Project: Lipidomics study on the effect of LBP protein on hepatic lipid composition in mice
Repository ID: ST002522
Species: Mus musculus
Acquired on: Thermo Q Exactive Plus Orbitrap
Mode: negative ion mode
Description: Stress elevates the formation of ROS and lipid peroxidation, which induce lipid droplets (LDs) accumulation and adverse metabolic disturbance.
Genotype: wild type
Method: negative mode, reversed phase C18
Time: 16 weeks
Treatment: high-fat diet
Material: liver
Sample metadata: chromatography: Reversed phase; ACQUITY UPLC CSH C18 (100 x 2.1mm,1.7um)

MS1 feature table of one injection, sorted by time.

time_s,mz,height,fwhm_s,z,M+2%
391,614.8253,4.6e4,34,-,-
391,900.5229,4.4e4,7,-,-
391,447.9061,4.2e4,166,-,-
391,243.9450,3.8e4,54,-,-
393,743.4823,9.3e4,7,-,-
393,884.5589,5.2e4,11,-,-
395,572.8498,8.7e4,150,-,-
395,375.8754,6.2e4,65,-,-
395,520.8311,4.4e4,13,-,-
395,523.0860,4.2e4,88,-,-
396,376.9009,5.8e4,123,-,-
396,215.0642,5.2e4,141,-,-
396,654.8029,3.9e4,36,-,-
397,901.5393,1.6e5,12,1,-
397,436.8744,1.0e5,237,-,-
397,861.4850,9.1e4,7,-,-
397,883.5472,3.9e4,9,-,-
399,624.8644,6.2e4,77,-,-
399,586.4480,4.1e4,7,-,-
400,843.5130,1.3e5,7,1,-
400,279.8547,5.2e4,80,-,-
400,334.8953,4.8e4,138,-,-
401,691.4243,1.9e5,7,1,-
401,609.5183,1.4e5,7,-,-
401,599.4888,8.1e4,7,-,-
401,332.9196,7.5e4,51,-,-
401,866.5492,6.9e4,13,-,-
401,626.5074,6.4e4,5,-,-
401,292.9847,4.8e4,59,-,-
401,854.4922,4.3e4,8,-,-
403,306.9170,1.6e5,167,-,-
404,390.8893,8.4e4,148,-,-
404,842.5509,8.1e4,14,-,-
404,734.8246,6.6e4,9,-,-
404,361.1611,4.2e4,36,-,-
404,304.0005,4.0e4,139,-,-
405,858.5458,1.6e5,12,1,-
405,778.4983,6.1e4,16,-,-
407,642.4349,1.7e5,5,1,-
407,710.4211,8.2e4,5,-,-
408,836.5607,8.6e4,8,1,-
408,837.4843,7.5e4,7,-,-
409,855.4984,1.3e5,11,1,-
409,820.5653,6.8e4,11,-,-
409,588.6875,5.6e4,53,-,-
409,899.5250,4.8e4,13,-,-
409,411.8783,4.2e4,185,-,-
411,276.7973,1.8e5,80,-,-
411,905.5129,7.8e4,5,-,-
411,262.8779,5.8e4,15,-,-
412,588.8945,1.8e5,138,-,-
412,725.3390,1.1e5,6,1,-
412,468.8935,1.1e5,167,-,-
412,214.9923,5.5e4,6,-,-
412,699.3232,5.2e4,7,-,-
412,472.3328,4.0e4,81,-,-
412,454.8442,3.8e4,12,-,-
414,214.9982,1.1e5,103,-,-
414,917.5360,8.6e4,11,1,-
414,656.8815,8.0e4,116,-,-
414,289.8835,6.8e4,237,-,-
415,902.5426,8.7e4,12,1,-
415,430.9251,7.0e4,119,-,-
415,818.5500,5.1e4,13,1,-
415,452.8447,4.9e4,187,-,-
416,843.5139,2.7e5,7,1,-
416,686.4608,1.6e5,5,1,-
416,754.4484,5.2e4,5,-,-
416,512.8753,4.7e4,42,-,-
418,362.9385,1.6e5,261,-,-
418,604.8685,5.9e4,141,-,-
418,488.8901,5.9e4,91,-,-
418,521.9100,4.4e4,26,-,-
418,770.7940,4.4e4,16,-,-
418,646.8522,4.1e4,41,-,-
419,901.5407,1.9e5,12,-,-
419,831.4980,1.2e5,11,1,-
419,536.8192,4.1e4,84,-,-
420,830.4933,9.1e4,11,-,-
420,556.8774,8.0e4,43,-,-
420,300.8999,7.8e4,88,-,-
420,308.9139,7.0e4,108,-,-
420,656.8165,5.3e4,52,-,-
420,386.8570,5.2e4,27,-,-
420,560.8829,5.1e4,35,-,-
420,214.9491,4.6e4,4,-,-
420,395.9054,4.3e4,47,-,-
422,869.5288,1.1e5,5,-,-
422,574.8470,3.9e4,30,-,-
422,296.2293,3.8e4,108,-,-
423,317.9490,5.5e4,115,-,-
423,506.8584,4.0e4,80,-,-
424,927.5353,6.2e4,5,-,-
424,443.8625,5.9e4,131,-,-
424,650.7968,4.0e4,31,-,-
426,881.5137,2.5e5,7,1,-
426,380.7114,1.1e5,15,-,-
426,856.5017,5.5e4,8,-,-
426,541.3481,4.4e4,5,-,-
426,494.6142,3.9e4,31,-,-
427,473.3605,1.9e5,8,1,-
427,795.5137,1.4e5,10,-,-
427,930.5641,4.6e4,12,-,-
427,864.5832,4.5e4,11,-,-
428,862.5767,2.1e5,14,-,-
428,536.8805,8.5e4,116,-,-
428,400.9065,8.0e4,183,-,-
428,734.4561,5.8e4,5,-,-
430,882.5495,1.9e5,6,1,-
430,846.5269,1.3e5,15,1,-
430,442.8915,1.2e5,148,-,-
430,504.8618,9.5e4,195,-,-
430,704.4473,7.8e4,5,-,-
430,851.5447,7.2e4,5,-,-
430,215.0666,4.7e4,71,-,-
430,401.9228,4.7e4,74,-,-
431,872.5404,1.7e5,9,1,-
431,438.8712,5.9e4,24,-,-
431,221.8405,4.1e4,91,-,-
431,608.8063,4.1e4,19,-,-
431,238.8685,3.8e4,104,-,-
432,604.4586,2.8e5,7,1,-
432,917.5346,2.4e5,7,1,28
432,1023.4745,8.9e4,6,-,-
432,454.8439,4.4e4,11,-,-
432,221.0800,4.0e4,19,-,-
432,582.8060,3.9e4,58,-,-
434,887.5009,3.4e5,8,1,17
434,955.4883,1.6e5,7,1,-
434,842.5507,1.5e5,8,1,-
434,863.5807,1.2e5,14,-,-
434,884.5593,8.4e4,10,-,-
434,877.4719,4.3e4,7,-,-
434,253.1062,3.9e4,133,-,-
435,857.5134,1.1e5,11,1,-
435,566.8997,4.2e4,26,-,-
437,226.9641,1.5e5,285,-,-
437,866.5507,1.0e5,7,1,-
437,458.8767,6.2e4,107,-,-
437,770.4960,4.9e4,8,-,-
437,240.9266,4.7e4,156,-,-
437,299.0000,3.9e4,27,-,-
438,845.5295,2.5e5,7,-,-
438,886.5770,1.8e5,7,1,-
438,294.9513,1.3e5,234,-,-
438,368.8866,1.3e5,269,-,-
438,652.4525,7.6e4,5,-,-
438,743.4823,7.4e4,9,-,-
438,870.5811,6.3e4,7,-,-
438,420.9035,5.4e4,31,-,-
438,724.8681,4.7e4,50,-,-
438,526.8646,4.6e4,75,-,-
439,598.8505,1.3e5,167,-,-
439,435.8911,1.3e5,118,-,-
439,922.5555,1.3e5,7,1,-
439,694.4257,7.5e4,6,-,-
439,444.8881,6.4e4,50,-,-
439,395.8911,5.1e4,80,-,-
441,850.5422,1.7e5,11,1,-
441,374.9040,1.1e5,113,-,-
441,1438.7610,1.0e5,6,1,-
441,793.4972,3.8e4,6,-,-
442,794.4994,8.0e4,7,-,-
442,846.5807,6.3e4,8,-,-
442,588.8216,4.4e4,15,-,-
442,868.5647,3.9e4,10,-,-
443,211.8808,1.6e5,179,-,-
443,704.4463,1.2e5,5,-,-
443,869.5268,1.0e5,7,-,-
443,734.4573,9.2e4,7,-,-
443,446.3736,8.6e4,5,-,-
443,969.5268,8.4e4,5,-,-
443,578.8653,7.2e4,78,-,-
443,640.8372,7.0e4,107,-,-
443,718.8512,6.9e4,111,-,-
443,899.5240,6.2e4,7,-,-
443,688.4513,4.9e4,5,-,-
443,986.5176,4.7e4,15,-,-
443,453.9232,4.3e4,92,-,-
445,380.8606,3.9e4,19,-,-
446,520.9067,2.8e5,157,1,-
446,745.4991,2.0e5,11,1,-
447,1167.6938,1.9e5,7,1,-
447,821.5295,1.7e5,14,-,-
447,322.9019,1.3e5,176,-,-
447,510.8781,1.0e5,96,-,-
447,616.4581,5.6e4,12,-,-
449,1151.6981,2.2e5,7,1,-
449,890.5123,1.6e5,7,1,-
449,958.5011,7.5e4,11,1,-
449,784.4879,7.4e4,9,-,-
450,863.5005,2.2e5,6,1,-
450,931.4899,1.1e5,6,-,-
450,702.8073,5.7e4,15,-,-
450,336.9393,5.2e4,60,-,-
450,385.9364,4.4e4,69,-,-
451,630.4741,1.7e5,7,1,-
451,238.9299,1.0e5,160,-,-
453,719.5306,2.4e5,7,1,-
453,837.4853,1.5e5,6,-,-
